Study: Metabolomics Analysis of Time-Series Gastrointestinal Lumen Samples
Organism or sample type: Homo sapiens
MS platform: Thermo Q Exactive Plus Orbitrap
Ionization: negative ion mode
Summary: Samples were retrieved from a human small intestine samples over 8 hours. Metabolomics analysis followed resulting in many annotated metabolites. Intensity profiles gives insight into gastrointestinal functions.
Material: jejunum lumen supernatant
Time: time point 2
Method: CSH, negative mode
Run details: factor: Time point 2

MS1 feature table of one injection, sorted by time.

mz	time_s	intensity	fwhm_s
147.9447	16	1.5e5	10
256.2347	16	9.1e4	9
212.0461	17	2.0e5	3
325.1829	17	1.3e5	2
125.8983	18	2.9e5	15
137.0257	18	1.9e5	3
214.0645	18	1.4e5	4
226.0894	18	6.9e4	10
358.1494	18	1.4e5	10
158.8692	19	1.7e5	5
169.8324	19	1.0e5	2
496.8881	19	8.8e4	4
242.9840	19	8.5e4	9
418.9112	20	7.8e4	3
215.0802	20	7.5e4	2
137.0256	20	2.0e5	1
132.8661	21	2.0e5	2
134.8635	21	1.5e5	2
367.0652	21	1.3e5	2
399.0910	21	1.1e5	3
368.2453	21	1.0e5	4
149.9429	21	9.4e4	1
356.1443	21	1.3e5	2
161.0226	22	2.6e5	4
171.0282	22	2.2e5	2
215.0543	22	1.9e5	2
183.0646	22	1.7e5	1
133.9899	22	1.7e5	2
199.0596	22	1.7e5	2
243.0496	22	1.6e5	2
229.0699	22	1.5e5	2
189.0391	22	1.5e5	4
115.0019	22	1.5e5	2
375.0678	22	1.4e5	2
311.0756	22	1.3e5	3
257.0650	22	1.3e5	2
295.0654	22	1.3e5	1
165.0037	22	1.2e5	2
291.0973	22	1.2e5	2
295.0807	22	1.2e5	2
521.1132	22	1.2e5	2
225.0752	22	1.1e5	2
213.1315	22	1.1e5	3
186.0390	22	1.0e5	3
181.0489	22	3.6e5	3
237.0390	22	3.5e5	2
395.0964	22	3.2e5	3
349.1176	22	3.1e5	2
253.0703	22	2.8e5	2
211.2257	22	2.6e5	5
545.1483	22	2.4e5	3
241.0700	22	2.4e5	2
241.1178	22	2.3e5	2
390.1684	22	2.3e5	2
239.0544	22	2.1e5	2
195.0281	22	2.1e5	2
269.0651	22	2.0e5	2
271.0808	22	2.0e5	3
211.0598	22	2.0e5	3
169.8478	22	1.9e5	2
185.0437	22	1.9e5	2
212.0990	22	1.9e5	5
529.1326	22	1.8e5	3
255.0859	22	1.8e5	2
355.1021	22	1.7e5	2
251.0546	22	1.7e5	5
363.0969	22	1.7e5	3
236.0551	22	1.6e5	2
153.0176	22	1.6e5	2
212.0445	22	1.4e5	2
223.0595	22	1.4e5	2
303.0858	22	1.3e5	2
279.0859	22	1.3e5	1
221.0439	22	1.2e5	2
220.0596	22	1.2e5	2
431.0971	22	1.2e5	2
249.0757	22	1.1e5	2
255.0496	22	9.1e4	2
237.0756	22	6.2e4	2
188.9845	23	3.9e5	1
330.2017	23	3.6e5	2
275.1122	23	2.8e5	2
151.0383	23	2.5e5	4
147.0280	23	2.3e5	2
390.2050	23	1.9e5	2
165.0176	23	1.8e5	4
187.0595	23	1.4e5	3
314.1706	23	1.4e5	2
364.1861	23	6.2e4	2
154.9790	23	5.6e4	3
376.2222	23	4.2e5	2
342.2378	23	3.8e5	2
344.2173	23	3.5e5	2
117.0175	23	3.1e5	5
543.0965	23	2.8e5	2
328.2223	23	2.7e5	2
533.1695	23	2.7e5	2
129.0539	23	2.6e5	4
174.0391	23	2.2e5	3
383.0963	23	2.1e5	9
